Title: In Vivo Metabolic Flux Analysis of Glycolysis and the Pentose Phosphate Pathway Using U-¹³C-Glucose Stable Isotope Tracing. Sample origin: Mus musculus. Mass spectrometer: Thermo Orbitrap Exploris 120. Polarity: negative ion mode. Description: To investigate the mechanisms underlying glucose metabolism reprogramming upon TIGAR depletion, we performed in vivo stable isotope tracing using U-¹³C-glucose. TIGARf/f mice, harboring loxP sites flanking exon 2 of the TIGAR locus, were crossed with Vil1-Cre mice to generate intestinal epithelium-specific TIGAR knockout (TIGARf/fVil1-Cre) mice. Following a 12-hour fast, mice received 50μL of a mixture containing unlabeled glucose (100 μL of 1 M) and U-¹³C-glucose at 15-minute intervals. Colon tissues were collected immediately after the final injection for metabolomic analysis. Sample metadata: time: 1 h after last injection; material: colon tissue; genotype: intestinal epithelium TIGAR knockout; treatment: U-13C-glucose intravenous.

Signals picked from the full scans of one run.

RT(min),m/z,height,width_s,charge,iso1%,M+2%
4.82,201.025,4.4e5,6,-,-,-
4.83,147.030,9.7e5,2,-,-,-
4.83,141.017,1.3e6,2,-,-,-
4.83,272.883,4.1e5,4,-,-,-
4.83,146.966,3.2e5,2,-,-,-
4.83,117.929,2.8e5,3,-,-,-
4.84,154.947,4.5e5,4,-,-,-
4.84,135.030,2.8e5,2,-,-,-
4.84,172.958,2.6e5,3,-,-,-
4.85,299.026,9.7e5,2,1,6,-
4.85,140.012,7.0e5,1,-,-,-
4.85,111.009,3.2e5,1,-,-,-
4.85,272.007,2.7e5,2,-,-,-
4.85,296.052,1.1e6,5,1,9,-
4.85,185.057,6.8e5,1,-,-,-
4.86,549.064,3.4e5,4,1,23,-
4.86,410.563,2.9e5,4,2,50,-
4.86,556.165,2.2e5,4,-,-,-
4.86,147.030,1.1e6,5,-,-,-
4.86,135.030,4.6e5,7,-,-,-
4.86,941.136,4.4e5,3,-,-,-
4.86,88.040,3.7e5,3,-,-,-
4.86,925.162,3.5e5,3,-,-,-
4.87,179.056,1.4e6,2,-,-,-
4.87,688.124,1.4e6,3,1,21,7
4.87,112.052,1.1e6,5,-,-,-
4.87,196.054,3.2e5,12,-,-,-
4.87,306.077,2.1e6,4,1,15,6
4.87,114.056,1.8e6,2,-,-,-
4.87,158.046,1.2e6,2,1,18,9
4.87,881.199,1.1e6,2,1,23,8
4.87,704.098,1.1e6,3,1,18,9
4.87,167.046,6.5e5,2,-,-,-
4.87,314.973,6.1e5,3,1,30,-
4.87,919.154,6.0e5,3,1,21,14
4.87,186.060,6.0e5,2,-,-,-
4.87,311.979,3.9e5,3,-,-,-
4.87,115.059,3.8e5,2,-,-,-
4.87,701.078,3.7e5,2,1,29,-
4.87,273.120,3.6e5,4,-,-,-
4.87,644.160,3.4e5,2,1,33,-
4.87,362.086,2.7e5,4,-,-,-
4.87,360.087,2.6e5,2,-,-,-
4.87,700.080,2.6e5,2,-,-,-
4.87,200.056,2.6e5,4,-,-,-
4.88,429.104,2.1e6,2,1,12,3
4.88,152.996,1.6e6,3,1,3,3
4.88,859.216,1.3e6,2,1,22,6
4.88,78.959,1.0e6,3,-,-,-
4.88,191.020,9.8e5,4,1,14,5
4.88,243.027,8.0e5,2,1,11,-
4.88,903.181,7.4e5,3,1,24,6
4.88,111.009,5.2e5,2,1,16,-
4.88,201.071,3.8e5,4,1,17,15
4.88,134.018,2.2e5,2,-,-,-
4.88,78.958,2.0e5,3,-,-,-
4.88,666.143,1.3e6,2,1,15,-
4.88,133.014,1.0e6,4,-,-,-
4.88,897.172,5.1e5,2,1,25,13
4.88,682.117,4.8e5,3,1,19,-
4.88,171.006,3.1e5,2,-,-,-
4.88,173.009,2.9e5,17,-,-,-
4.89,191.020,1.1e6,5,1,13,4
4.89,203.087,5.8e5,3,-,-,-
4.89,608.150,5.1e5,3,1,23,-
4.89,277.953,2.9e5,3,-,-,-
4.89,245.114,2.6e5,2,-,-,-
4.89,720.072,2.1e5,3,-,-,-
4.89,202.079,1.0e6,4,1,16,-
4.89,115.004,4.2e5,5,-,-,-
4.89,625.257,2.1e5,3,1,41,-
4.89,533.089,4.1e5,4,-,-,-
4.90,230.997,1.8e6,3,-,-,-
4.90,239.115,9.0e5,3,1,15,-
4.90,101.024,6.1e5,8,1,13,-
4.90,272.007,2.6e5,2,-,-,-
4.90,418.093,2.5e5,3,-,-,-
4.90,597.191,2.2e5,2,1,24,-
4.90,378.055,2.1e5,2,-,-,-
4.91,525.158,2.3e5,2,1,44,25
4.91,194.906,2.0e6,2,-,-,-
4.91,290.127,4.9e5,3,-,-,-
4.91,154.062,4.0e5,2,-,-,-
4.91,145.014,2.5e5,3,-,-,-
4.91,291.130,2.4e5,3,1,26,-
4.92,289.123,8.0e5,3,-,-,-
4.92,134.047,2.4e5,1,-,-,-
4.92,87.009,5.8e5,1,-,-,-
4.92,310.102,5.7e5,3,1,29,19
4.92,99.009,4.0e5,8,1,7,-
4.92,88.040,3.0e5,5,-,-,-
4.92,116.035,2.3e5,2,-,-,-
4.92,326.076,2.2e5,3,1,28,16
4.93,445.131,2.9e5,3,1,15,-
4.93,324.094,1.9e6,3,1,13,2
4.93,236.078,3.2e5,3,1,10,-
4.94,87.009,5.6e5,3,-,-,-
4.94,116.035,3.2e5,2,1,7,-
4.94,303.033,2.3e5,2,1,14,-
4.94,325.015,2.2e5,2,1,20,13
4.96,141.017,1.3e6,2,1,5,-
4.97,134.895,5.9e5,2,-,-,-
4.98,141.017,1.3e6,4,-,-,-
4.98,175.025,2.5e5,2,-,-,-
4.98,201.026,4.5e5,8,-,-,-
4.98,117.929,3.5e5,8,-,-,-
4.99,146.966,3.8e5,7,-,-,-
4.99,154.947,5.6e5,7,-,-,-
4.99,136.892,2.1e5,2,-,-,-
5.00,535.084,3.5e5,17,2,42,-
5.00,172.958,3.8e5,8,-,-,-
5.01,272.883,5.5e5,8,-,-,-
5.01,154.062,5.1e5,5,-,-,-
5.01,195.906,4.3e5,8,-,-,-
5.02,236.953,2.1e5,8,-,-,-
5.02,128.035,3.3e5,13,-,-,-
5.02,115.004,3.1e5,2,-,-,-
5.02,366.014,5.3e5,2,1,12,9
5.02,321.130,2.8e5,1,-,-,-
5.02,448.017,2.4e5,2,-,-,-
5.03,134.895,1.7e6,2,-,-,-
5.03,350.040,6.4e5,2,1,12,-
5.03,136.892,5.0e5,2,-,-,-
5.03,695.080,3.4e5,2,1,33,-
5.03,679.106,2.8e5,2,1,38,-
5.03,135.895,2.0e5,2,-,-,-
5.03,673.099,7.4e5,2,1,36,14
5.03,334.072,6.9e5,2,1,15,-
5.04,344.032,1.4e6,4,1,12,7
5.04,657.125,1.1e6,2,1,28,-
5.04,87.009,1.0e6,3,-,-,-
5.04,980.181,3.3e5,2,1,46,-
5.04,993.183,2.7e5,3,-,-,-
5.04,323.996,2.5e5,4,-,-,-
5.04,651.116,1.9e6,3,1,33,16
5.04,964.208,2.9e5,2,1,56,-
5.04,70.572,2.5e5,2,-,-,-
5.05,307.980,5.1e5,5,-,-,-
5.05,404.007,3.6e5,5,-,-,-
5.05,686.099,3.5e5,4,1,39,-
5.05,669.080,2.2e5,3,1,66,55
5.05,242.078,2.1e5,2,-,-,-
5.05,613.160,1.9e6,3,1,34,9
5.05,179.056,1.0e6,2,-,-,-
5.05,193.026,4.7e5,2,-,-,-
5.05,228.099,3.6e5,3,-,-,-
5.05,73.791,3.5e5,3,-,-,-
5.05,326.990,3.2e5,6,-,-,-
5.05,197.057,2.9e5,3,-,-,-
5.05,231.044,2.7e5,4,-,-,-
5.05,366.997,2.5e5,5,-,-,-
5.06,111.009,1.7e6,2,-,-,-
5.06,160.007,1.6e6,3,1,7,-
5.06,195.051,1.5e6,2,-,-,-
5.06,203.087,1.3e6,4,-,-,-
5.06,177.034,1.2e6,3,-,-,-
5.06,76.520,5.6e5,3,-,-,-
5.06,275.099,2.8e5,2,-,-,-
5.06,304.061,2.8e5,4,-,-,-
5.06,270.082,2.8e5,4,-,-,-
5.06,143.046,1.6e6,3,-,-,-
5.06,210.088,9.0e5,3,1,19,-
5.06,72.571,7.2e5,1,-,-,-
5.06,201.071,6.6e5,4,-,-,-
5.06,574.156,5.9e5,3,1,26,-
5.06,268.075,5.8e5,4,-,-,-
5.06,92.034,2.8e5,24,-,-,-
5.07,128.035,1.7e6,3,1,12,-
5.07,179.046,6.4e5,3,1,19,-
5.07,194.030,2.1e5,5,-,-,-
5.07,658.157,3.4e5,3,-,-,-
5.07,960.223,2.5e5,2,-,-,-
5.07,72.683,2.2e5,2,-,-,-
5.07,982.205,4.1e5,4,-,-,-
5.07,269.079,3.1e5,3,-,-,-
5.07,351.072,2.8e5,4,-,-,-
5.07,74.025,2.7e5,6,-,-,-
5.07,350.069,2.6e5,3,-,-,-
5.07,998.179,2.5e5,3,-,-,-
5.07,209.030,2.4e5,10,-,-,-
5.08,72.571,1.2e6,1,-,-,-
5.08,129.019,1.1e6,15,-,-,-
5.08,161.046,8.6e5,1,1,14,-
5.08,290.034,4.7e5,7,-,-,-
5.08,134.047,4.6e5,4,-,-,-
5.08,413.081,4.5e5,5,-,-,-
5.08,349.066,4.0e5,2,-,-,-
5.08,203.082,3.8e5,4,-,-,-
5.08,305.045,3.1e5,4,-,-,-
5.08,614.135,1.1e6,2,1,26,14
5.08,347.053,6.6e5,4,-,-,-
5.08,72.683,2.7e5,2,-,-,-
5.09,538.083,4.7e5,2,1,29,-
5.09,1022.185,3.7e5,3,1,50,-
5.09,983.208,2.3e5,2,1,58,-
5.09,77.014,2.1e5,2,-,-,-
5.09,161.046,1.3e6,1,1,9,-
5.09,691.096,7.3e5,4,1,28,18
5.09,665.140,3.2e5,2,-,-,-
5.09,424.033,2.6e5,4,-,-,-
